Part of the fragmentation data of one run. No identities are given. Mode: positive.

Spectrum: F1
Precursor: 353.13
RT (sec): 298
#mz,Relative
206.104,2.1
264.147,2.1
265.961,2.0
288.970,5.7
291.130,4.6
292.049,3.7
293.188,3.3
294.029,3.0
299.206,2.2
306.223,3.7
307.081,10.0
308.176,4.5
309.219,9.4
310.150,2.4
311.181,3.1
316.298,2.3
317.273,9.3
321.032,13.8
325.083,3.7
334.199,18.1
335.057,100.0
336.109,17.6
END

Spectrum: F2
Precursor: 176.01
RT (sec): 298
#mz,Relative
71.950,3.2
100.036,4.5
101.959,5.5
114.953,5.1
116.046,3.3
116.938,3.9
118.059,6.6
129.068,8.2
129.955,81.4
130.967,13.6
131.953,12.5
133.001,10.0
134.061,18.2
144.034,18.1
146.072,6.7
147.127,15.6
148.040,54.2
149.057,5.1
157.055,9.6
157.985,100.0
159.161,37.4
160.960,5.6
END

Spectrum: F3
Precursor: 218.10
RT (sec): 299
#mz,Relative
125.909,15.0
130.113,15.8
137.994,6.0
150.020,4.0
158.081,17.2
160.015,3.7
161.886,4.0
167.978,53.8
172.054,17.9
173.047,4.6
174.038,13.7
175.129,7.5
176.029,15.4
182.050,8.6
186.043,25.3
189.181,6.5
190.021,35.7
191.097,4.1
199.068,4.8
200.033,100.0
201.051,19.0
203.148,21.7
END

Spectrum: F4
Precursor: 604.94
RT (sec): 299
#mz,Relative
350.281,3.6
491.126,3.6
514.938,5.1
516.291,5.0
524.046,3.7
531.540,4.5
533.115,11.2
540.946,5.6
542.131,4.8
543.208,16.5
551.133,3.6
558.187,5.3
559.059,5.5
560.262,14.8
561.068,15.7
568.089,8.6
569.006,46.0
570.282,4.3
586.053,92.1
587.064,100.0
588.014,33.2
595.561,5.2
END

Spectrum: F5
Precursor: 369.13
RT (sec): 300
#mz,Relative
281.107,2.2
290.173,2.2
295.252,2.0
304.968,4.9
306.101,3.5
307.050,5.4
308.325,3.1
309.105,4.4
310.130,2.2
321.940,3.3
322.977,10.5
324.080,6.8
325.126,9.8
325.993,2.5
332.062,2.6
332.983,11.7
333.980,3.6
340.223,1.7
341.004,2.0
350.230,26.1
351.054,100.0
352.124,23.7
END

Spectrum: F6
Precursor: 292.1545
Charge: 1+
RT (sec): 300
#mz,Relative
179.965,4.1
206.009,3.9
221.143,3.0
230.057,5.2
231.044,7.4
233.064,4.7
234.123,3.7
235.283,3.8
237.192,4.8
246.100,4.5
247.037,10.5
248.142,7.6
249.112,11.0
251.157,2.8
257.068,7.5
257.955,3.0
263.052,8.9
265.076,6.6
274.112,31.8
275.046,100.0
276.227,24.3
283.904,4.5
END

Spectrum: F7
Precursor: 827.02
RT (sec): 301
#mz,Relative
295.157,9.5
362.704,12.7
451.157,9.6
526.203,13.9
540.265,18.9
568.577,18.6
603.258,14.6
605.115,13.4
646.203,12.3
648.141,17.5
715.407,16.9
748.017,14.3
756.196,10.3
764.470,14.3
765.466,9.6
782.108,40.2
783.369,11.6
791.170,32.8
799.550,17.7
808.189,60.4
809.058,100.0
810.316,14.1
END

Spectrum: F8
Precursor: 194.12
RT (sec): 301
#mz,Relative
101.857,1.5
131.057,1.4
134.033,1.2
135.050,1.2
138.046,1.3
147.984,100.0
149.066,1.9
149.941,1.2
151.970,3.7
152.828,4.4
162.007,1.3
166.093,3.2
175.177,1.0
176.020,34.0
177.150,4.2
179.143,1.4
END

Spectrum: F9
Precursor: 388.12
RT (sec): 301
#mz,Relative
250.995,3.8
257.133,2.7
272.131,3.9
298.182,3.9
306.153,3.0
316.115,3.4
324.105,3.4
325.111,3.0
326.214,7.0
328.140,4.6
334.267,2.7
342.106,13.4
342.989,4.7
344.252,14.4
352.102,13.9
353.001,14.4
360.249,4.8
369.097,5.5
369.652,3.6
370.177,100.0
371.018,34.7
378.780,3.0
END

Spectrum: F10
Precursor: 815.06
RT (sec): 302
#mz,Relative
262.046,21.8
313.981,17.0
403.205,13.9
412.281,24.5
429.665,14.4
519.348,17.7
576.397,25.1
629.921,21.8
664.262,15.2
680.114,13.6
691.096,19.2
723.116,13.4
727.395,20.5
753.367,40.7
765.951,19.2
770.300,57.1
771.067,46.4
780.016,14.5
796.091,100.0
796.891,83.5
797.518,23.6
798.234,28.3
END

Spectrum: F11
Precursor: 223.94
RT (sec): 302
#mz,Relative
110.150,6.9
119.949,6.7
135.137,4.4
136.014,4.0
147.955,5.4
149.001,7.5
150.004,12.0
163.055,16.9
164.022,14.0
165.039,7.1
177.066,13.8
178.144,20.1
179.093,9.9
179.990,11.6
182.050,8.8
183.052,7.6
195.020,5.2
196.010,5.6
205.034,74.7
206.057,100.0
206.945,8.4
214.128,3.8
END

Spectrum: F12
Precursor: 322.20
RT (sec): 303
#mz,Relative
121.966,8.4
122.977,14.7
135.982,5.3
190.105,3.9
192.075,59.4
207.934,22.0
233.035,3.6
244.110,3.9
246.998,6.9
260.160,4.3
260.987,5.8
262.287,5.5
276.165,22.8
277.131,6.2
278.176,14.8
279.136,3.8
280.115,5.3
286.082,9.6
287.056,6.3
294.239,20.3
304.089,100.0
305.060,25.6
END

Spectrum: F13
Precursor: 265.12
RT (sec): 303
#mz,Relative
163.175,1.5
179.031,1.5
190.152,3.6
191.097,1.8
193.154,2.3
201.164,2.6
203.109,4.0
205.200,2.4
206.064,3.2
209.006,1.7
216.087,5.8
219.024,11.4
220.051,2.9
221.028,36.7
222.084,2.1
222.944,2.5
229.233,1.8
233.084,1.2
235.076,2.2
237.034,4.7
247.092,100.0
248.043,13.4
END

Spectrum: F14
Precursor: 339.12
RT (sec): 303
#mz,Relative
222.028,2.5
249.073,2.9
259.146,3.2
275.164,3.3
276.176,2.7
277.130,7.1
278.086,3.6
279.140,4.4
280.166,2.5
282.159,2.7
292.001,2.8
293.069,15.9
294.094,4.5
295.094,7.8
303.011,8.5
303.960,2.8
307.312,2.7
311.120,4.4
320.214,17.4
321.129,100.0
322.048,17.6
339.115,2.8
END

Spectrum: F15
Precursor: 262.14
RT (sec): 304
#mz,Relative
164.130,6.8
173.134,6.1
174.020,4.6
175.989,6.5
190.126,5.3
199.985,9.7
201.173,5.2
202.071,13.1
216.038,24.7
216.935,10.3
218.121,17.5
219.033,68.8
220.083,21.5
226.010,7.6
230.096,5.8
231.009,12.7
232.891,7.9
234.087,14.8
243.160,7.3
244.017,100.0
245.061,37.0
253.270,6.5
END

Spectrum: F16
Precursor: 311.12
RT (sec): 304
#mz,Relative
138.971,2.5
206.999,1.9
211.141,2.0
222.259,2.0
237.093,2.8
247.093,4.0
249.025,7.5
250.160,2.8
251.108,4.1
252.082,2.2
265.044,15.5
266.108,4.5
267.080,13.8
274.305,2.1
275.116,12.1
276.002,4.9
278.995,2.6
283.082,3.3
293.051,100.0
294.037,21.6
301.950,1.8
302.801,2.7
END

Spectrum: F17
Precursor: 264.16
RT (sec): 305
#mz,Relative
174.116,1.5
176.124,2.4
184.239,2.1
190.052,3.3
192.222,1.8
200.140,2.6
202.229,1.6
204.054,5.3
205.184,2.0
215.055,21.4
218.046,11.7
220.065,8.5
221.046,3.1
222.175,4.4
228.085,3.5
229.012,1.9
232.025,3.4
235.990,3.2
240.961,2.2
244.208,3.4
246.030,100.0
247.146,9.0
END

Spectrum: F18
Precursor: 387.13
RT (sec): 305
#mz,Relative
260.041,2.4
282.754,2.0
286.201,3.8
297.113,1.9
299.284,2.4
305.308,3.5
307.207,2.7
323.210,4.3
324.915,7.0
326.085,4.2
333.067,4.7
341.142,16.0
342.066,6.4
343.116,9.1
344.378,1.9
351.157,11.7
352.117,5.7
355.174,5.3
357.165,3.0
359.103,8.9
369.084,100.0
370.110,30.8
END

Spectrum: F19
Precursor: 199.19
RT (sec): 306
#mz,Relative
82.999,5.3
96.934,4.8
98.011,3.2
111.070,5.3
121.068,3.2
123.896,3.3
124.969,7.6
128.126,3.7
135.078,6.3
138.981,7.8
143.052,3.0
153.035,13.8
154.040,3.9
154.998,6.0
157.078,8.5
157.889,21.7
163.018,16.8
167.075,10.4
170.025,5.0
171.025,6.0
181.068,100.0
181.974,18.9
END

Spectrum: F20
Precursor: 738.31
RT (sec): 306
#mz,Relative
357.720,4.6
379.200,6.6
546.682,6.2
549.925,4.7
581.712,11.6
595.415,4.1
598.071,4.7
607.384,4.1
620.925,4.9
638.580,14.0
648.628,18.4
657.993,7.8
676.307,24.2
677.122,8.9
684.954,11.0
692.408,5.0
694.315,19.1
701.932,11.0
703.017,11.4
719.331,5.6
719.998,100.0
721.035,27.1
END

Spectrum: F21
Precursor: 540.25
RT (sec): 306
#mz,Relative
282.070,3.1
380.450,2.5
442.161,2.6
460.014,4.1
464.182,2.6
469.108,3.5
476.195,3.8
478.247,5.8
480.116,4.3
486.042,2.9
487.268,2.8
494.084,9.1
495.179,9.7
496.243,15.4
497.392,2.5
504.133,15.3
504.971,19.2
521.270,5.9
522.095,100.0
523.154,30.3
530.475,6.6
531.734,4.9
END

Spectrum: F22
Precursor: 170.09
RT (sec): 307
#mz,Relative
80.906,4.4
86.072,2.3
96.107,3.4
96.903,2.3
98.015,2.7
108.963,3.9
109.944,15.3
110.887,10.5
112.096,4.1
114.072,3.0
123.973,14.7
125.084,3.9
126.116,4.5
126.961,5.6
128.039,48.5
129.021,2.7
138.052,6.1
140.030,3.5
142.015,23.0
151.969,100.0
152.944,18.5
154.977,4.9
END

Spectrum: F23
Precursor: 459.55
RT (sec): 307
#mz,Relative
331.226,2.7
379.092,4.0
379.784,3.1
385.059,2.8
397.092,5.5
398.248,3.1
400.102,2.7
405.958,3.1
407.158,3.3
412.951,7.3
414.141,9.9
415.037,17.3
416.147,9.0
417.129,3.1
422.983,24.3
423.973,13.1
424.910,3.9
426.991,2.3
441.098,100.0
442.173,73.6
443.134,6.6
450.363,2.5
END

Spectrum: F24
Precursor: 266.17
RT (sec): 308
#mz,Relative
164.181,2.7
165.915,3.1
178.131,3.2
180.058,6.6
188.088,2.7
198.046,4.5
202.004,4.0
204.200,4.5
206.105,9.0
206.959,2.8
208.107,3.2
210.041,3.1
220.128,19.2
220.977,4.7
222.098,19.7
224.143,3.2
230.124,7.4
231.157,4.7
238.187,7.4
248.127,100.0
249.081,13.0
256.878,4.7
END

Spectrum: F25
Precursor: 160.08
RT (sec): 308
#mz,Relative
69.913,1.3
83.905,1.7
87.049,1.7
94.110,1.2
96.979,1.8
98.058,8.8
100.075,9.2
100.961,3.7
109.866,2.5
112.869,1.3
114.043,23.4
115.043,5.0
116.026,4.3
117.058,2.7
117.975,15.0
119.029,2.7
132.106,9.8
136.133,1.2
141.969,100.0
143.104,11.4
144.963,3.9
151.069,4.0
END

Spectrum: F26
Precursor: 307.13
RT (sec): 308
#mz,Relative
215.130,4.4
218.167,4.0
219.146,12.5
220.077,5.4
234.155,4.1
243.107,13.8
244.064,6.0
245.106,13.0
246.181,6.3
248.139,5.6
260.149,11.7
261.085,17.1
262.205,10.4
263.099,14.1
264.192,3.6
270.106,4.0
271.150,10.9
275.142,6.3
276.069,4.0
288.196,28.5
289.097,100.0
290.078,27.3
END

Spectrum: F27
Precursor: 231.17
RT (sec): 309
#mz,Relative
71.902,100.0
86.118,3.0
131.964,27.8
147.113,3.2
147.989,2.6
149.054,2.7
160.034,4.7
171.093,6.1
175.203,2.8
184.989,29.6
186.192,8.1
187.034,4.6
188.146,5.6
189.127,7.8
190.101,4.2
194.936,4.4
199.200,4.8
203.004,16.6
212.986,90.1
214.039,16.8
216.228,2.6
221.982,8.2
END

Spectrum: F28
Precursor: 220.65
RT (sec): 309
#mz,Relative
129.038,4.6
136.090,13.4
137.025,5.8
159.981,4.8
161.076,12.1
163.119,8.7
164.075,8.9
173.949,16.3
175.166,14.4
175.991,11.5
177.092,23.4
178.107,19.9
179.054,23.8
185.050,4.6
189.198,7.6
191.081,8.2
192.024,17.7
193.093,15.8
198.245,5.8
202.044,73.0
203.031,100.0
203.957,8.8
END

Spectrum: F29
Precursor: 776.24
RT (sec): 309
#mz,Relative
386.245,13.6
399.800,7.7
540.176,7.7
608.508,6.8
628.925,8.9
655.117,5.7
660.550,10.5
673.310,6.5
676.065,7.0
695.538,15.0
696.183,8.1
699.245,7.6
709.769,6.2
713.063,10.8
714.374,12.7
722.330,8.2
732.162,41.0
739.763,5.6
740.823,6.7
758.138,100.0
759.002,27.8
762.266,7.4
END

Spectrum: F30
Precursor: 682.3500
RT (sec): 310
#mz,Relative
230.172,3.4
300.713,2.9
337.779,4.3
353.729,4.7
384.814,5.9
469.875,3.4
488.333,3.2
550.161,5.7
579.138,3.8
584.156,9.0
600.615,3.0
602.437,3.9
620.285,3.4
621.015,4.0
628.864,3.7
635.861,3.7
638.042,13.0
646.080,23.1
646.983,6.5
664.182,100.0
665.060,31.8
672.719,4.6
END

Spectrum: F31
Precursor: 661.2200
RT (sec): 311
#mz,Relative
542.462,5.1
556.209,5.5
557.719,7.8
596.695,10.0
598.140,7.7
599.191,6.3
602.640,8.3
606.806,4.9
614.821,6.7
617.083,24.4
621.316,8.8
623.606,9.1
625.264,18.5
625.925,10.0
628.960,6.2
631.602,7.3
633.131,6.7
641.971,8.7
642.603,17.9
643.175,100.0
644.044,29.8
652.158,12.3
END

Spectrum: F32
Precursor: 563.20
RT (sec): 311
#mz,Relative
406.159,2.7
483.109,3.1
485.300,3.1
500.250,3.3
501.196,6.2
502.104,2.7
503.202,2.6
508.458,2.8
509.044,2.8
509.962,4.1
517.150,8.6
517.982,9.1
519.203,9.4
520.314,6.8
527.011,17.9
527.926,5.9
530.925,3.3
544.183,20.3
545.128,100.0
546.161,19.5
553.794,5.3
554.822,3.9
END

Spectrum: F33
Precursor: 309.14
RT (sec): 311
#mz,Relative
208.021,4.3
219.058,2.6
222.101,4.2
245.017,3.7
246.086,3.2
246.973,6.9
248.152,5.3
249.141,5.3
250.213,2.8
263.033,13.0
264.171,8.0
265.134,14.5
266.263,4.6
267.136,4.1
273.104,10.3
274.052,2.4
277.041,3.2
281.017,5.0
290.142,22.1
291.080,100.0
292.047,18.4
309.136,9.4
END

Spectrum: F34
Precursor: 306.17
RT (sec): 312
#mz,Relative
176.126,4.7
218.156,5.0
219.162,12.1
220.251,6.4
232.115,5.5
242.053,10.6
243.173,6.1
244.135,11.2
246.062,12.1
247.029,14.7
260.082,18.1
261.017,8.2
262.083,29.9
263.130,7.7
270.009,8.1
271.024,8.9
274.235,5.5
278.159,9.4
287.331,14.4
288.076,100.0
289.104,57.5
297.030,6.9
END

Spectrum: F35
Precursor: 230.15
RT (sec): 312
#mz,Relative
85.905,2.4
95.942,7.6
96.900,9.8
101.985,2.8
108.082,2.7
111.048,2.3
112.009,5.0
113.959,23.0
125.045,2.7
125.928,11.5
128.110,2.7
152.159,5.3
153.040,2.6
153.981,3.1
170.098,8.0
184.027,4.9
188.133,3.7
194.056,11.6
202.064,3.6
212.081,46.0
213.110,7.3
230.149,100.0
END

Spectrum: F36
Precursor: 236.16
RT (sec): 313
#mz,Relative
121.059,2.9
151.067,2.8
152.976,2.4
162.029,3.3
164.129,4.6
166.042,3.0
174.059,5.8
176.029,7.2
176.976,3.9
178.157,10.4
180.207,5.1
190.021,21.2
191.036,3.6
192.167,10.0
194.079,5.7
200.158,2.5
203.963,4.0
206.077,2.9
208.173,5.3
218.023,100.0
219.043,14.7
226.976,2.7
END

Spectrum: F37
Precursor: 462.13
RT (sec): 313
#mz,Relative
255.235,2.8
381.464,2.9
382.090,3.7
397.130,2.7
398.198,6.2
399.141,8.3
400.259,8.3
401.164,2.8
402.023,5.3
408.194,3.9
409.047,4.6
414.942,5.2
416.159,11.8
417.113,11.2
418.126,21.1
419.081,3.4
424.981,4.0
426.135,16.6
426.956,31.5
443.139,19.5
444.172,100.0
445.014,44.7
END

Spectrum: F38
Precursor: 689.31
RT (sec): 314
#mz,Relative
244.834,3.7
287.342,3.2
340.159,3.2
381.319,3.3
427.228,3.4
441.116,3.5
457.249,3.6
490.736,6.0
594.280,3.8
600.088,4.7
607.932,3.5
609.153,3.6
610.248,4.2
617.213,5.4
627.407,8.8
636.050,6.9
644.959,8.6
653.124,10.8
654.066,10.3
671.177,100.0
672.049,20.2
680.646,12.2
END

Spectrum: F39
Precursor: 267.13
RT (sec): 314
#mz,Relative
177.986,1.9
180.057,2.5
189.077,2.6
193.091,2.6
197.023,2.1
203.173,2.9
205.141,6.0
206.933,7.3
207.979,2.0
209.211,3.5
211.143,3.0
221.054,16.0
222.104,5.7
223.019,9.5
231.180,9.0
232.078,2.3
235.043,4.7
237.111,2.3
239.069,5.6
249.083,100.0
249.964,20.1
257.897,4.1
END

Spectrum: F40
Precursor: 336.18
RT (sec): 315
#mz,Relative
232.074,3.6
256.176,2.8
261.781,4.2
263.149,3.0
263.996,2.8
272.067,3.6
274.106,5.8
275.193,6.0
276.231,4.9
277.176,4.8
290.130,15.1
291.161,6.6
292.087,16.8
293.203,3.9
300.191,11.6
301.171,7.9
304.191,4.7
308.138,6.7
318.127,100.0
318.995,38.9
327.029,3.5
336.183,11.5
END

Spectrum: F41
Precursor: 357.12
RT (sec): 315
#mz,Relative
268.195,3.1
283.168,3.7
292.989,5.6
294.085,4.5
295.110,6.3
296.095,3.5
297.177,4.4
298.309,2.9
310.091,4.2
311.065,12.9
312.078,7.4
313.155,10.8
314.185,5.3
320.149,5.0
321.084,17.5
322.033,4.1
328.194,3.2
329.230,4.2
338.118,34.6
339.046,100.0
340.014,27.3
357.121,3.7
END

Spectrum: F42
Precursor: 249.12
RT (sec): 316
#mz,Relative
97.954,1.1
148.042,1.0
152.020,1.3
187.095,1.4
188.085,2.3
189.055,1.8
190.001,1.7
193.053,1.2
203.045,6.9
203.997,2.9
205.057,7.7
206.154,2.4
207.026,2.4
213.192,2.0
217.045,1.2
219.159,4.1
220.124,1.3
221.025,4.3
230.042,7.1
231.095,72.4
232.075,6.7
249.121,100.0
END

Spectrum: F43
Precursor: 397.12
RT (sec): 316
#mz,Relative
291.003,2.0
307.217,2.6
323.184,2.3
332.794,2.0
335.073,7.9
336.044,3.1
337.179,2.5
342.992,4.7
351.189,16.9
352.098,3.8
353.145,10.6
354.061,2.1
361.066,19.8
362.085,4.9
364.974,2.3
367.991,1.9
369.085,1.9
378.302,10.9
379.084,100.0
380.203,13.3
381.461,2.6
389.078,2.1
END

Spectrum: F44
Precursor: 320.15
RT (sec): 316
#mz,Relative
189.951,1.7
230.181,8.0
231.081,1.6
232.112,1.6
234.164,2.7
240.261,1.8
246.118,6.7
248.122,1.9
255.989,2.0
258.115,9.7
260.134,5.0
260.940,1.6
274.136,8.7
275.299,3.4
276.161,7.9
278.236,4.4
284.056,10.7
289.002,1.7
292.072,4.1
302.048,100.0
303.015,10.4
310.883,1.4
END

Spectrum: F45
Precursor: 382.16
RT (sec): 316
#mz,Relative
279.984,1.6
282.073,1.8
292.121,1.6
295.710,1.6
300.143,3.7
304.228,1.9
318.084,3.9
319.124,1.6
320.123,5.6
321.065,2.0
322.047,5.7
323.209,2.3
328.237,1.6
335.971,10.7
337.054,3.1
338.178,8.5
346.146,16.6
347.107,5.6
350.158,1.7
354.194,1.9
364.133,100.0
365.034,13.9
END

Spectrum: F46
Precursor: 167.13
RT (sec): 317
#mz,Relative
96.964,1.5
98.943,1.5
107.125,2.5
108.999,2.1
110.972,100.0
119.950,2.2
121.015,18.4
123.090,6.2
124.091,5.9
124.926,43.5
125.979,13.0
137.084,2.1
138.958,10.8
139.959,20.6
148.984,48.7
149.937,16.5
152.075,2.1
END

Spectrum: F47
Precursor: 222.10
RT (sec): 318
#mz,Relative
87.962,6.0
102.036,4.6
115.950,4.2
130.053,14.1
136.095,4.7
147.996,34.9
152.013,4.0
159.940,4.6
162.045,10.5
163.935,12.9
176.093,12.5
177.055,8.4
178.066,12.1
178.970,3.6
180.046,14.1
186.113,4.2
194.117,9.7
203.093,21.5
204.093,100.0
204.924,17.4
207.039,6.7
213.266,5.0
END

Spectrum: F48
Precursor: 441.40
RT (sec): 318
#mz,Relative
294.026,2.9
352.062,3.5
369.166,2.6
377.101,2.7
379.185,6.5
380.239,5.8
381.145,3.5
386.802,2.2
387.450,2.0
395.198,13.0
396.093,5.9
397.108,9.9
398.097,9.4
399.082,2.2
405.007,21.1
406.142,9.7
409.149,2.5
413.247,2.2
423.048,100.0
424.104,46.3
425.125,6.1
432.240,2.6
END

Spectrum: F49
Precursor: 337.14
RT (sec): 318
#mz,Relative
229.123,4.7
246.092,2.5
247.984,2.6
249.038,2.4
273.188,2.7
275.120,7.3
276.203,4.3
277.075,5.7
278.227,4.4
290.195,4.4
291.114,10.5
292.104,8.8
293.039,13.5
301.195,8.6
302.178,3.2
305.213,2.3
308.151,2.7
309.073,6.1
314.284,2.5
318.179,9.1
319.024,100.0
320.088,25.3
END

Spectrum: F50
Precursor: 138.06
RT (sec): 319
#mz,Relative
56.052,3.2
69.901,7.0
83.050,3.4
93.050,3.6
94.035,3.9
94.947,27.1
96.024,87.3
96.982,32.2
110.023,87.4
119.997,100.0
121.014,31.3
END

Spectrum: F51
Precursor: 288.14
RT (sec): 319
#mz,Relative
136.031,1.9
151.016,4.2
168.108,47.7
174.017,2.8
188.098,1.9
198.147,2.1
199.990,2.3
224.114,1.8
226.218,4.2
228.163,2.1
234.112,14.5
242.070,6.5
243.067,3.7
244.042,10.7
245.097,3.3
252.041,32.8
252.972,2.1
260.067,4.2
269.134,5.1
270.063,100.0
271.025,11.0
279.152,1.7
END

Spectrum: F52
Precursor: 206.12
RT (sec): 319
#mz,Relative
85.921,2.7
134.964,3.4
136.131,6.5
137.949,2.6
145.094,3.7
146.105,2.4
148.032,2.9
150.061,7.3
160.080,21.9
160.855,4.9
162.164,10.5
162.998,8.4
164.165,16.0
164.948,2.8
170.071,2.5
176.177,9.8
178.086,38.1
179.176,4.8
188.047,100.0
188.988,24.0
191.151,15.6
197.140,8.5
END

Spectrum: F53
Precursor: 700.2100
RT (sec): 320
#mz,Relative
365.152,6.0
372.181,4.8
478.784,5.5
511.127,4.2
609.980,5.9
611.171,3.9
618.108,6.6
620.064,12.2
636.045,5.6
638.092,5.7
639.989,7.1
640.989,3.7
641.773,6.5
655.077,5.1
656.288,19.8
664.144,20.5
664.812,18.5
681.497,22.4
682.300,100.0
683.218,17.1
684.827,7.8
691.469,13.2
END

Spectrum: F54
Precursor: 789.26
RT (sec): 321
#mz,Relative
274.134,6.8
345.156,5.6
420.516,7.1
462.184,6.3
511.143,8.3
521.734,7.4
524.883,14.5
529.312,6.6
559.636,11.8
603.889,11.6
701.272,5.8
709.233,10.6
717.081,6.4
725.424,6.4
729.078,9.0
744.915,13.7
745.468,6.8
753.134,14.7
754.056,7.0
757.917,6.9
770.153,12.3
771.153,100.0
END

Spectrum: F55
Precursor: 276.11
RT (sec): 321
#mz,Relative
172.129,4.3
188.018,5.0
202.059,3.8
204.131,4.4
214.050,18.7
215.066,4.2
215.990,18.7
217.196,9.7
218.053,3.9
230.064,24.3
231.219,10.6
232.115,23.5
233.147,8.3
234.109,5.3
240.220,10.7
244.148,5.4
248.048,12.7
257.172,8.9
258.070,100.0
259.049,28.7
261.158,4.5
266.949,5.8
END

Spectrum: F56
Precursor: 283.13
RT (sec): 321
#mz,Relative
195.158,3.9
206.124,3.9
210.994,6.1
219.105,3.8
220.998,4.5
222.246,4.5
223.029,5.4
224.147,6.4
236.132,5.6
237.063,18.2
238.124,8.5
239.119,12.3
240.180,2.4
247.249,15.7
247.959,3.0
251.169,4.6
254.108,2.9
255.033,5.8
264.162,15.8
265.091,100.0
266.142,13.0
266.990,2.7
END

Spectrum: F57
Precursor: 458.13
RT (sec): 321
#mz,Relative
259.108,2.7
328.980,2.5
340.182,2.8
369.205,3.6
378.027,2.7
394.041,5.4
395.124,8.3
396.118,3.8
397.181,6.0
398.126,2.9
404.181,6.3
405.077,4.5
411.397,2.7
412.097,11.5
413.135,14.9
414.168,11.8
421.085,3.5
421.990,15.3
423.158,23.2
439.138,39.3
440.054,100.0
441.022,41.0
END

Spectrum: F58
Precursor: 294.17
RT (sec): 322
#mz,Relative
178.051,2.7
190.138,2.5
202.066,2.7
206.182,3.1
208.264,2.2
220.194,3.8
230.077,9.2
231.134,2.9
232.131,6.4
233.176,5.1
234.151,7.4
236.128,2.3
248.108,10.6
249.164,4.0
250.157,12.6
252.066,3.5
258.184,4.0
259.112,3.3
266.120,4.0
275.182,8.2
276.113,100.0
277.131,20.2
END

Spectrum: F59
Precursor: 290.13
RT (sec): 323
#mz,Relative
138.003,3.7
151.032,7.3
168.143,47.8
169.066,9.9
174.162,3.7
202.161,2.5
218.128,3.2
228.253,4.6
230.171,7.5
234.106,15.4
235.084,4.5
244.127,7.8
245.125,4.3
246.034,8.6
247.145,3.2
252.096,27.4
253.083,8.7
254.114,6.6
261.969,4.7
271.042,23.6
272.070,100.0
272.986,14.9
END

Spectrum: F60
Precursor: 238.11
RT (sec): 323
#mz,Relative
124.023,2.1
136.051,2.1
150.075,6.9
154.123,2.5
162.103,1.9
164.074,3.4
166.024,2.6
175.992,2.7
178.097,10.8
179.063,5.7
182.117,2.3
192.056,100.0
193.142,2.1
194.054,11.1
196.128,5.9
201.960,4.0
203.010,2.6
206.071,2.1
208.142,2.6
210.203,9.5
220.085,67.0
220.978,11.7
END

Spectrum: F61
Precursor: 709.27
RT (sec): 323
#mz,Relative
348.956,5.3
404.956,7.4
431.912,4.1
526.235,4.3
577.159,4.1
604.517,4.2
628.844,4.4
630.485,9.0
644.911,4.3
646.211,5.6
646.952,23.4
657.756,6.5
664.170,8.1
665.179,22.5
673.219,19.8
673.890,10.9
677.454,4.4
687.299,10.9
690.931,100.0
692.281,24.6
692.937,6.6
699.919,11.4
END

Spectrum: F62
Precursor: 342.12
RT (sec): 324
#mz,Relative
181.989,2.2
268.175,2.9
270.238,2.1
278.178,3.7
280.302,6.9
281.079,2.9
282.141,2.7
283.177,1.8
295.210,2.4
296.088,11.9
296.962,7.1
298.159,6.9
299.285,1.9
300.163,3.0
306.038,11.0
306.992,3.6
314.187,3.6
323.283,10.7
324.118,100.0
325.006,16.1
326.203,2.4
333.041,2.6
END

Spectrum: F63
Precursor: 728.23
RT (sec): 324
#mz,Relative
283.964,6.0
409.319,6.3
415.331,6.5
487.153,5.3
570.097,5.8
628.180,9.9
632.294,5.8
648.127,8.6
668.043,15.0
674.828,13.1
682.311,10.1
684.104,10.3
691.916,23.0
692.639,15.9
693.982,19.6
696.455,7.7
705.855,6.3
706.498,7.0
709.378,16.2
710.143,100.0
711.121,7.9
713.487,12.7
END

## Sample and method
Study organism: Coral reef sea water
Instrument: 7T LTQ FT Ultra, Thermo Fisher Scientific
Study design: Dissolved organic matter in reef seawater was profiled to test how sponge metabolism changes its composition. Seawater entering (inhalant) and exiting (exhalent) two Caribbean sponge species was compared with off reef seawater.
This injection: setting: near-shore hard bottom reef; method: reverse phase LC, positive ESI, FT-ICR; material: seawater dissolved organic matter extract; treatment: off reef seawater
Data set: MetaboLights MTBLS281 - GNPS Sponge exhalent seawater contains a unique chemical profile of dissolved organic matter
